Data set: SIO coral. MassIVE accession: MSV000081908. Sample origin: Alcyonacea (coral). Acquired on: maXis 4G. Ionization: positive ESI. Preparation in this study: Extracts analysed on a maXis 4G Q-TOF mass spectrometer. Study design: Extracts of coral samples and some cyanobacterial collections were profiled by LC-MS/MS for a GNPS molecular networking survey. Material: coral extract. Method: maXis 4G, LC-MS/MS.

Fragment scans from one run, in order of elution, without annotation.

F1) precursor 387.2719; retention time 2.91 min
387.275 (37), 266.992 (56), 223.139 (74), 206.134 (136), 205.129 (999), 178.119 (142), 175.114 (66), 172.994 (57), 154.985 (110), 136.978 (43)

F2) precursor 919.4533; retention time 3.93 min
884.385 (421), 860.439 (554), 856.469 (313), 790.997 (325), 789.990 (999), 780.184 (445), 677.985 (385), 565.935 (385)

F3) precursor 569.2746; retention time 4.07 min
569.274 (999), 567.254 (78), 543.297 (68), 541.285 (113), 539.268 (72), 538.257 (63), 525.076 (74), 510.259 (205), 509.251 (219), 495.232 (53), 482.225 (80), 481.266 (115), 481.220 (55), 480.212 (86), 467.223 (51), 463.230 (78), 436.221 (55), 435.216 (143), 423.213 (102), 421.207 (88), 409.231 (143), 408.203 (61), 220.132 (78), 179.107 (74)

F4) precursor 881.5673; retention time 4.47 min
547.143 (78), 513.303 (40), 455.298 (45), 455.247 (59), 454.281 (80), 453.280 (267), 452.277 (999), 196.089 (53), 195.084 (94), 194.079 (213), 166.084 (170)

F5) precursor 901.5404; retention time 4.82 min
898.455 (59), 897.495 (53), 613.269 (47), 491.249 (85), 490.252 (231), 489.251 (164), 489.206 (77), 488.253 (519), 453.286 (209), 453.237 (101), 452.400 (73), 452.278 (999), 436.285 (154), 244.134 (65)

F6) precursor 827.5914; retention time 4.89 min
436.279 (85), 416.308 (52), 415.302 (301), 414.301 (999), 414.235 (72), 397.291 (78), 396.285 (96), 339.227 (114), 321.223 (54), 311.238 (139), 294.221 (49), 293.224 (76), 265.197 (49), 239.177 (47), 211.145 (91), 199.148 (52), 197.131 (69), 185.135 (110), 171.119 (43), 157.099 (50), 143.089 (150), 135.118 (72), 131.135 (45), 131.084 (96), 118.063 (45), 117.070 (120), 109.103 (87), 95.088 (43)

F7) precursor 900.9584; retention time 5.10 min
900.957 (53), 885.457 (33), 851.904 (31), 842.498 (31), 841.468 (116), 840.471 (409), 839.467 (999), 812.437 (32), 754.404 (32), 490.250 (75), 489.259 (31), 488.249 (84), 468.262 (34), 462.242 (33), 460.720 (105), 460.215 (200), 453.277 (46), 452.276 (122), 436.280 (112), 429.718 (32), 429.214 (34), 428.721 (53), 428.216 (115)

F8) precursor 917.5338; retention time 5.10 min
856.448 (190), 855.443 (301), 677.936 (132), 507.137 (137), 490.249 (354), 488.251 (772), 453.270 (132), 452.274 (999), 428.224 (148), 413.955 (222)

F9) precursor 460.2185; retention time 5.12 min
460.221 (999), 452.220 (45), 442.199 (62), 430.225 (55), 429.751 (48), 429.223 (67), 428.722 (181), 428.217 (272), 414.709 (42), 400.213 (90), 365.178 (91), 364.672 (57), 358.672 (62), 355.170 (43), 341.667 (115), 334.161 (46), 324.148 (72), 323.178 (42), 320.149 (44), 315.154 (53), 312.149 (66), 307.152 (60), 299.151 (57), 298.151 (45), 255.109 (49), 244.132 (110), 135.099 (68), 134.096 (119)

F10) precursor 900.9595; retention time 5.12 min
900.961 (128), 841.473 (107), 840.472 (321), 839.469 (999), 461.719 (36), 461.222 (85), 460.720 (164), 460.217 (312), 429.216 (31), 428.721 (86), 428.218 (175)

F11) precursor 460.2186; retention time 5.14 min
460.218 (999), 457.225 (43), 429.226 (129), 428.723 (208), 428.218 (361), 414.698 (47), 400.211 (60), 387.697 (57), 387.196 (64), 365.181 (51), 364.668 (95), 364.179 (44), 358.664 (76), 342.161 (36), 341.667 (43), 327.122 (39), 320.154 (36), 315.223 (35), 306.667 (50), 281.097 (42), 279.138 (47), 267.122 (47), 265.133 (52), 265.105 (38), 244.129 (50), 204.110 (39), 135.100 (40), 134.096 (171)

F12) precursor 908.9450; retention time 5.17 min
908.946 (69), 906.465 (324), 905.471 (725), 905.340 (39), 905.296 (40), 904.467 (999), 904.310 (50), 842.490 (117), 842.173 (35), 841.474 (344), 840.467 (808), 840.337 (39), 839.472 (109), 798.404 (43), 715.386 (35), 494.286 (57), 470.214 (68), 468.698 (40), 468.212 (87), 445.711 (57), 436.199 (72), 435.204 (52), 428.723 (44), 422.214 (34), 399.210 (45), 291.208 (36), 249.163 (44), 244.130 (36)

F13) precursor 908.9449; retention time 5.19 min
908.933 (63), 906.468 (270), 905.957 (38), 905.612 (46), 905.468 (759), 904.468 (999), 903.462 (41), 843.476 (63), 842.470 (129), 841.856 (40), 841.474 (496), 841.382 (37), 840.475 (669), 839.466 (158), 800.574 (40), 755.416 (36), 713.385 (43), 499.287 (42), 494.289 (41), 469.204 (48), 468.711 (50), 468.204 (147), 467.222 (41), 439.216 (61), 437.682 (49), 436.209 (120), 268.015 (44), 244.129 (50)

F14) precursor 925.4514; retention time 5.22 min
923.015 (367), 922.941 (60), 922.009 (999), 789.986 (62), 677.983 (107), 677.939 (43), 565.961 (68), 510.283 (78), 496.295 (68), 494.290 (133), 492.275 (127), 452.287 (40), 436.207 (62), 341.106 (60), 244.127 (50), 237.082 (68), 236.090 (45), 208.089 (42)

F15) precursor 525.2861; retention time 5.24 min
525.284 (999), 510.275 (62), 508.277 (58), 507.274 (175), 498.251 (46), 495.270 (187), 477.253 (75), 463.282 (74), 438.241 (101), 437.232 (101), 436.258 (81), 435.252 (298), 434.247 (125), 433.232 (79), 428.220 (67), 423.231 (58), 421.232 (84), 407.212 (45), 392.664 (67), 379.178 (51), 350.184 (77), 301.135 (69), 215.199 (70)

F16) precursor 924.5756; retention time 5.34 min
923.011 (210), 922.943 (53), 922.415 (35), 922.292 (41), 922.172 (32), 922.013 (999), 921.870 (40), 921.735 (44), 790.993 (43), 789.990 (87), 677.979 (87), 510.276 (61), 496.298 (79), 495.291 (166), 494.290 (429), 460.219 (47), 453.953 (33), 452.276 (84), 433.956 (39), 428.225 (45), 419.308 (56), 237.081 (32), 236.092 (45), 234.109 (69), 208.093 (63)

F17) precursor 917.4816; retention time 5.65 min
917.481 (999), 855.478 (179), 854.482 (666), 853.480 (925), 789.990 (302), 612.304 (253), 494.277 (191), 454.925 (197), 287.102 (222)

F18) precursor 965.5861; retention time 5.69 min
496.293 (55), 495.290 (240), 494.285 (999), 492.254 (47), 434.262 (49), 238.105 (32), 237.096 (211), 236.087 (160), 208.093 (58), 140.069 (33)

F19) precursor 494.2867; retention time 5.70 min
494.286 (999), 492.266 (49), 434.254 (49), 432.253 (43), 279.903 (50), 237.097 (66), 236.085 (137), 209.094 (138), 208.093 (308), 155.090 (78), 148.072 (45), 140.069 (86), 127.095 (45), 126.091 (80), 120.018 (67)

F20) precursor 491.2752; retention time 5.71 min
489.268 (198), 473.304 (171), 472.287 (198), 467.020 (315), 454.298 (171), 432.247 (246), 236.086 (513), 233.063 (287), 228.124 (240), 215.111 (315), 214.106 (705), 208.097 (841), 172.098 (370), 155.090 (240), 154.086 (999), 154.064 (356), 140.067 (376), 138.094 (246), 126.090 (459), 101.059 (287)

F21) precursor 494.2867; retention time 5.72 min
494.286 (999), 492.272 (31), 250.104 (43), 237.068 (49), 236.091 (100), 209.097 (43), 208.093 (418), 178.085 (67), 156.088 (45), 156.058 (45), 154.082 (34), 148.072 (29), 140.067 (88), 126.091 (50), 123.082 (46)

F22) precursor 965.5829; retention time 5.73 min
496.287 (35), 495.291 (343), 494.286 (999), 492.271 (46), 434.267 (38), 238.103 (36), 237.095 (159), 236.088 (167), 208.091 (119), 140.068 (40)

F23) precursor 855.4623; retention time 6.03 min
855.464 (999), 837.453 (49), 596.296 (46), 595.266 (54), 510.301 (50)

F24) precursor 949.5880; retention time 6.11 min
496.286 (69), 495.290 (359), 494.287 (999), 492.276 (45), 479.295 (131), 478.294 (290), 438.298 (55), 386.228 (52), 135.080 (40)

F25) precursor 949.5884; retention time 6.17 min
496.299 (104), 495.289 (375), 494.286 (999), 492.270 (38), 480.302 (49), 479.296 (149), 478.292 (482), 476.275 (43), 434.263 (38), 386.229 (37), 349.219 (44), 278.134 (37), 268.113 (32), 267.106 (89), 252.123 (43), 235.123 (38), 221.108 (39), 220.096 (61), 140.069 (62)

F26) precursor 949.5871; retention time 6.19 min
496.287 (54), 495.291 (362), 494.287 (885), 492.267 (40), 481.308 (40), 480.300 (70), 479.351 (31), 479.297 (356), 478.290 (999), 476.277 (46), 419.271 (42), 418.270 (46), 236.092 (41), 235.115 (40)

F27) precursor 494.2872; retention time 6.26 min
494.286 (999), 492.262 (24), 491.337 (24), 476.283 (20), 386.225 (18), 374.230 (19), 367.154 (18), 352.266 (16), 326.207 (16), 303.174 (37), 302.168 (44), 301.167 (128), 291.140 (28), 290.135 (51), 284.161 (27), 283.158 (59), 276.117 (23), 271.165 (30), 265.149 (25), 250.103 (39), 238.099 (16), 230.116 (27), 221.101 (128), 216.098 (17), 210.078 (15), 208.134 (32), 140.109 (22), 139.098 (41)

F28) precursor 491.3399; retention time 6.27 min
491.335 (142), 477.280 (105), 476.274 (106), 454.299 (84), 438.286 (88), 434.269 (84), 414.289 (86), 412.282 (260), 352.266 (98), 311.235 (181), 309.225 (84), 303.175 (79), 302.166 (157), 301.167 (999), 295.202 (209), 290.132 (83), 284.163 (115), 283.156 (420), 276.122 (88), 265.148 (246), 250.098 (74), 221.101 (282), 202.104 (76), 168.102 (110), 162.089 (81), 150.088 (86), 131.085 (132), 117.074 (108)

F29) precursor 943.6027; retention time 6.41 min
474.309 (67), 473.309 (234), 472.305 (999), 438.299 (44), 412.285 (44), 355.225 (31), 338.222 (48), 321.217 (35), 296.208 (39), 295.205 (274), 277.193 (49), 205.121 (41), 191.140 (37), 185.132 (31), 150.091 (37), 131.085 (40), 130.074 (38), 117.070 (73), 109.063 (40)

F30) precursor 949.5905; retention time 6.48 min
496.294 (40), 495.288 (247), 494.286 (759), 482.331 (44), 480.294 (76), 480.235 (63), 479.292 (308), 478.290 (999), 477.278 (276), 477.219 (46), 476.277 (803), 474.306 (79), 473.312 (50), 418.272 (95), 416.253 (44), 394.286 (43), 353.838 (44), 277.125 (38), 276.120 (78), 228.122 (60), 222.108 (94), 221.101 (839), 168.101 (65), 162.090 (81), 144.104 (53), 140.106 (66), 139.102 (44), 110.066 (45)
